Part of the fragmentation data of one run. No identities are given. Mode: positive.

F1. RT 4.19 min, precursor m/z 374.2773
m/z (Th): 95.091,147.121,185.136,211.149,247.172,248.176,349.007,355.265,356.271,374.276
Abund: 13,21,13,27,37,13,17,100,21,34

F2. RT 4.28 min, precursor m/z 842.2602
m/z (Th): 87.051,89.067,117.098,133.090,146.099,177.115,199.130,243.153,265.169,330.215
Abund: 24,69,18,100,31,71,27,29,32,18

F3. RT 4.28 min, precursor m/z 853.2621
m/z (Th): 80.063,89.066,133.091,166.097,177.118,212.138,221.140,243.152,265.165,309.197
Abund: 28,100,70,24,51,19,33,22,22,30

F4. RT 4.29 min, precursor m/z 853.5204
m/z (Th): 87.050,89.066,102.072,133.091,134.091,177.114,190.122,199.129,221.143,265.166
Abund: 32,78,24,100,21,82,34,53,44,42

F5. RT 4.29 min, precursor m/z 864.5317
m/z (Th): 89.064,117.097,124.084,131.074,133.092,177.113,221.143,243.153,265.165,287.175
Abund: 61,26,27,23,100,65,57,53,30,25

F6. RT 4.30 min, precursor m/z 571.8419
m/z (Th): 80.061,87.051,89.066,102.073,124.085,133.090,146.098,155.102,177.116,221.141
Abund: 32,15,84,31,47,100,43,17,67,27

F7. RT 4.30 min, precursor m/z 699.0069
m/z (Th): 80.061,87.049,89.066,102.074,124.086,133.090,146.099,177.115,199.128,221.141
Abund: 27,18,75,33,31,100,27,67,28,27

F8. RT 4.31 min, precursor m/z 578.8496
m/z (Th): 80.062,87.050,89.066,102.073,124.085,133.091,146.098,155.104,177.114,221.141
Abund: 37,18,100,49,55,96,22,16,69,19

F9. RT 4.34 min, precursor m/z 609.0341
m/z (Th): 87.050,89.066,102.073,124.085,133.090,146.098,155.102,168.110,177.115,221.141
Abund: 20,81,39,42,100,34,23,24,65,30

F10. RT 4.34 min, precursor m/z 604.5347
m/z (Th): 87.051,89.065,102.073,124.085,133.090,146.098,155.103,168.110,177.115,199.129
Abund: 25,77,44,34,100,41,23,22,66,24

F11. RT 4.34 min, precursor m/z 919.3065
m/z (Th): 124.087,133.090,161.121,177.118,221.139,384.474,392.414,745.862,789.972,911.609
Abund: 49,100,47,46,41,38,45,40,42,47

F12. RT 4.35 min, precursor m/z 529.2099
m/z (Th): 80.061,87.049,89.066,102.073,124.086,133.091,146.096,155.102,166.090,177.113
Abund: 20,19,98,45,42,100,26,19,44,20

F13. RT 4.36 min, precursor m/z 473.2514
m/z (Th): 89.066,124.087,134.109,145.026,219.176,231.085,289.215,357.278,358.280,375.281
Abund: 16,8,8,7,7,8,7,100,50,8

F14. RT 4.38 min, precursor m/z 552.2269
m/z (Th): 89.065,102.074,124.085,133.088,177.115,413.234,493.187,511.199,529.210,530.212
Abund: 37,27,23,39,34,39,31,31,100,25

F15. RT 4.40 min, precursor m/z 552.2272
m/z (Th): 89.066,133.088,395.226,413.235,414.238,431.245,493.192,511.200,529.211,530.217
Abund: 15,20,21,64,15,22,26,36,100,28

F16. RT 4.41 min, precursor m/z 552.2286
m/z (Th): 395.229,413.235,414.240,431.244,493.191,511.200,512.205,529.214,530.216,531.221
Abund: 18,38,7,12,21,25,8,100,29,12

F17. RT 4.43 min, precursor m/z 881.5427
m/z (Th): 319.243,337.253,355.262,356.268,357.272,373.273,374.279,391.284,409.298,410.295
Abund: 8,10,74,25,13,100,24,10,49,14

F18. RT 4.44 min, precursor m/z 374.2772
m/z (Th): 109.108,147.121,159.122,161.137,337.255,355.261,356.266,357.280,358.283,374.276
Abund: 10,21,18,11,15,100,22,43,11,24

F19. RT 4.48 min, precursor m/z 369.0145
m/z (Th): 133.076,157.108,183.948,244.922,247.933,285.990,308.018,349.005,357.270,360.009
Abund: 39,35,31,46,50,30,32,100,30,57

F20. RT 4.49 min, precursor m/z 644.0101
m/z (Th): 89.066,124.083,177.114,358.283,602.013,603.038,641.002,641.511,642.394,644.013
Abund: 21,14,13,9,12,9,27,19,10,100

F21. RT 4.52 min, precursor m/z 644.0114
m/z (Th): 102.068,133.089,146.100,177.114,407.135,439.216,602.027,641.004,641.500,644.009
Abund: 7,16,7,18,7,9,10,12,15,100

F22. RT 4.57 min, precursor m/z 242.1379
m/z (Th): 164.080,169.073,173.138,177.092,196.098,210.113,224.128,226.180,233.132,242.138
Abund: 11,11,12,19,10,13,100,12,96,94

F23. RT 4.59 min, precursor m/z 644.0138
m/z (Th): 146.098,177.057,177.117,190.124,221.145,299.163,409.669,603.013,641.356,642.003
Abund: 64,51,62,52,55,54,59,58,58,100

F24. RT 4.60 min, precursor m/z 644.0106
m/z (Th): 89.066,373.181,420.472,448.217,548.029,573.286,602.029,612.307,641.004,644.010
Abund: 8,8,9,8,8,9,11,10,9,100

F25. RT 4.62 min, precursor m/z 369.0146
m/z (Th): 120.980,145.108,247.932,271.932,307.989,313.945,340.021,348.009,349.004,350.014
Abund: 56,51,100,56,70,97,73,75,61,82

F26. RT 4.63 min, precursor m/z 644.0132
m/z (Th): 135.101,168.113,248.939,325.010,541.023,546.122,602.030,636.061,641.002,644.006
Abund: 10,12,12,11,10,10,21,17,17,100

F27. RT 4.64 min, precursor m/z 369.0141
m/z (Th): 147.124,152.948,225.174,247.933,254.929,311.952,338.005,338.728,339.001,360.002
Abund: 67,58,57,100,75,64,67,57,57,78

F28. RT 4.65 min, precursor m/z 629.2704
m/z (Th): 222.041,240.055,345.114,347.125,365.140,382.135,399.132,400.121,401.137,629.268
Abund: 13,19,33,38,21,14,19,17,14,100

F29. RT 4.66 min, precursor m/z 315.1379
m/z (Th): 122.064,149.067,180.103,196.066,222.044,240.058,258.069,301.155,302.161,315.135
Abund: 21,22,100,12,21,42,20,26,14,12

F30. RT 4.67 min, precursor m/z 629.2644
m/z (Th): 180.102,222.048,345.116,363.123,365.150,401.141,504.178,506.200,508.212,629.266
Abund: 20,22,29,22,27,20,21,29,26,100

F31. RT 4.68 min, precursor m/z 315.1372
m/z (Th): 149.064,180.105,222.051,237.157,240.057,242.070,258.065,294.136,301.156,303.174
Abund: 24,100,13,12,33,6,12,6,23,15

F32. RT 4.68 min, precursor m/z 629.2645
m/z (Th): 224.069,258.068,345.119,347.128,363.120,365.145,383.128,399.126,506.205,629.262
Abund: 17,19,28,32,20,20,20,20,17,100

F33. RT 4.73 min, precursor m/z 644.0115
m/z (Th): 133.088,218.949,250.923,317.171,382.868,503.692,609.168,641.005,641.508,644.010
Abund: 7,7,9,7,8,7,8,29,10,100

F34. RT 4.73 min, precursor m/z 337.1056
m/z (Th): 120.085,166.096,180.108,181.105,221.084,240.056,303.176,314.136,315.128,337.109
Abund: 10,10,32,13,11,12,16,11,14,100

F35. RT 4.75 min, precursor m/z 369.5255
m/z (Th): 85.044,187.151,212.917,247.938,320.918,331.967,342.069,349.005,349.167,362.777
Abund: 41,40,55,42,37,31,34,100,34,41

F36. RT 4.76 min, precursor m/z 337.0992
m/z (Th): 85.035,170.984,176.945,188.923,195.944,295.977,301.157,316.143,329.124,335.301
Abund: 76,67,71,67,95,71,100,71,67,69

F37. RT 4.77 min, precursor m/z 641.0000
m/z (Th): 185.787,244.089,286.746,302.132,309.910,385.998,544.314,577.081,602.026,603.224
Abund: 100,85,80,83,85,85,85,87,90,80

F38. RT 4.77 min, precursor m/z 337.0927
m/z (Th): 179.027,180.106,252.977,266.111,298.153,305.316,306.138,315.021,315.150,316.139
Abund: 48,100,55,59,44,50,50,50,62,48

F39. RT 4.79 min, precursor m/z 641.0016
m/z (Th): 135.150,207.020,247.929,293.215,538.054,561.984,602.026,607.809,637.986,641.005
Abund: 25,19,21,20,19,19,28,28,20,100

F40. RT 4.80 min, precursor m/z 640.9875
m/z (Th): 136.922,174.033,211.123,246.919,286.003,490.041,551.236,581.234,602.018,617.956
Abund: 34,32,31,31,34,31,33,60,100,31

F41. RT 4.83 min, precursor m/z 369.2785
m/z (Th): 145.101,202.174,212.918,243.940,247.936,285.034,313.941,358.011,360.007,369.279
Abund: 60,53,52,74,94,59,55,100,51,48

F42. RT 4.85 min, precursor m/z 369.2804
m/z (Th): 163.007,175.151,215.179,243.939,245.937,247.933,297.968,307.993,339.999,349.001
Abund: 62,69,52,66,78,100,49,54,54,67

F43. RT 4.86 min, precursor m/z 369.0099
m/z (Th): 85.034,167.940,197.138,243.935,283.142,327.965,338.900,348.007,351.800,353.968
Abund: 100,72,76,78,76,74,76,76,82,76

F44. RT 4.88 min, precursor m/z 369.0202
m/z (Th): 189.974,247.930,257.104,322.879,338.009,338.741,339.741,350.974,353.434,360.016
Abund: 72,87,79,83,96,83,74,68,70,100

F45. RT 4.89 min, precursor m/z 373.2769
m/z (Th): 121.106,161.096,265.954,307.994,311.257,319.250,326.006,338.999,349.008,373.277
Abund: 47,45,41,57,41,54,39,100,56,75

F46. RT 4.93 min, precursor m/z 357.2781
m/z (Th): 85.036,161.138,189.169,196.144,197.140,216.135,270.103,275.203,297.175,297.210
Abund: 100,39,31,21,24,24,31,46,29,61

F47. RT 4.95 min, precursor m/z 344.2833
m/z (Th): 84.075,85.035,99.085,105.046,175.115,285.207,287.083,324.147,325.255,344.279
Abund: 5,23,5,5,6,5,6,5,10,100

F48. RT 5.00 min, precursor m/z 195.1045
m/z (Th): 95.056,116.059,127.151,135.051,149.064,167.075,171.961,176.976,184.083,190.998
Abund: 32,21,21,37,42,100,28,20,18,21

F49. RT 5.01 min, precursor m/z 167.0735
m/z (Th): 84.965,95.056,102.977,125.970,125.992,138.998,144.002,152.012,162.009,167.076
Abund: 100,18,27,8,34,16,33,7,28,23

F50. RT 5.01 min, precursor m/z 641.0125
m/z (Th): 80.062,124.084,166.094,167.039,212.918,218.040,230.034,319.196,602.019,622.013
Abund: 28,21,22,22,25,22,22,22,100,22

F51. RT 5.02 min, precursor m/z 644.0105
m/z (Th): 168.111,234.197,274.925,320.931,329.067,530.935,602.025,641.003,641.494,644.009
Abund: 6,6,9,6,7,6,8,18,8,100

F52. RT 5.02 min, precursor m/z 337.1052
m/z (Th): 85.037,162.028,213.053,240.142,255.000,274.905,279.909,310.917,321.112,337.108
Abund: 7,6,6,6,7,6,7,8,12,100

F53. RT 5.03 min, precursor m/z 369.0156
m/z (Th): 145.033,191.961,269.932,271.933,309.955,330.749,348.008,349.008,350.856,355.955
Abund: 60,46,79,50,51,54,62,100,50,58

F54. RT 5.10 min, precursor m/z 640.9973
m/z (Th): 166.094,195.096,279.141,313.939,334.077,385.659,467.312,602.020,617.972,641.000
Abund: 22,26,36,26,29,22,29,74,30,100

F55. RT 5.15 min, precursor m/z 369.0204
m/z (Th): 85.035,212.924,229.922,247.931,297.998,307.977,309.122,340.236,349.008,350.166
Abund: 86,71,100,98,78,56,70,57,81,71

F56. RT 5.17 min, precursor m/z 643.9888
m/z (Th): 96.093,183.097,199.110,214.072,266.181,325.209,566.375,602.027,603.017,624.392
Abund: 33,35,52,37,35,35,37,100,33,36

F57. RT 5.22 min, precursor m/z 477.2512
m/z (Th): 102.064,255.196,395.225,405.164,413.240,431.257,449.259,450.268,451.092,467.262
Abund: 11,13,9,11,13,17,100,24,9,28

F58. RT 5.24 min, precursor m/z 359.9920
m/z (Th): 75.046,85.034,195.140,229.197,230.097,274.934,299.222,349.740,358.254,358.293
Abund: 11,34,11,11,14,11,13,13,12,100

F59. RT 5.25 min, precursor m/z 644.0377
m/z (Th): 105.036,134.062,228.999,274.075,291.016,435.968,502.823,519.047,542.006,602.025
Abund: 31,32,36,40,35,31,34,35,48,100

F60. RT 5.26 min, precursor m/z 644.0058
m/z (Th): 124.084,276.996,285.826,291.000,309.168,414.108,484.175,573.578,598.490,644.008
Abund: 7,9,9,12,9,8,8,9,8,100

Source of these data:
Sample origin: Homo sapiens
Acquired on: impact
Study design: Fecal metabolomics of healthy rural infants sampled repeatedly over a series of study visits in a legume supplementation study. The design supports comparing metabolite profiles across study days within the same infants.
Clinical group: healthy
Material: feces
Extract: ethanol-water (9:1)
Time: day 18
Method: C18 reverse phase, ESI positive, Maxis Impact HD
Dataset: Malawi Legume Study
